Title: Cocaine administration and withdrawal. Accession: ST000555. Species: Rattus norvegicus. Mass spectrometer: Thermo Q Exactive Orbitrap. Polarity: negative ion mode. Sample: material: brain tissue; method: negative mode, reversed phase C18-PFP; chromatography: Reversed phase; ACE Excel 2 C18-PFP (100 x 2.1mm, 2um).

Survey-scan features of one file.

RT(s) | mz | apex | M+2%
301 | 257.2 | 2.9e4 | -
301 | 453.1 | 2.8e4 | -
301 | 235.2 | 2.7e4 | -
301 | 429.4 | 2.1e4 | -
301 | 538.8 | 2.0e4 | -
301 | 512.9 | 1.8e4 | -
301 | 921.2 | 1.6e4 | -
301 | 552.7 | 1.4e4 | -
301 | 874.7 | 1.1e4 | -
301 | 903.4 | 1.0e4 | -
301 | 376.2 | 9.9e3 | -
301 | 383.4 | 9.9e3 | -
301 | 700.4 | 9.3e3 | -
301 | 920.5 | 8.9e3 | -
301 | 505.3 | 8.6e3 | -
301 | 926.7 | 8.1e3 | -
301 | 236.2 | 8.1e3 | -
301 | 786.6 | 6.8e3 | -
301 | 931.0 | 6.0e3 | -
301 | 942.7 | 5.8e3 | -
301 | 292.1 | 3.3e4 | -
301 | 447.2 | 2.3e4 | -
301 | 313.3 | 1.9e4 | -
301 | 597.0 | 1.8e4 | -
301 | 239.2 | 1.7e4 | -
301 | 556.7 | 1.4e4 | -
301 | 217.2 | 1.3e4 | -
301 | 947.0 | 7.7e3 | -
301 | 910.7 | 7.6e3 | -
301 | 443.2 | 6.4e3 | -
301 | 330.2 | 6.2e3 | -
301 | 384.3 | 6.1e3 | -
301 | 979.3 | 5.9e3 | -
302 | 341.4 | 2.2e4 | -
302 | 215.2 | 1.9e4 | -
302 | 211.2 | 1.3e4 | -
302 | 619.1 | 8.1e3 | -
302 | 530.7 | 7.6e3 | -
302 | 300.2 | 7.4e3 | -
302 | 127.1 | 6.5e3 | -
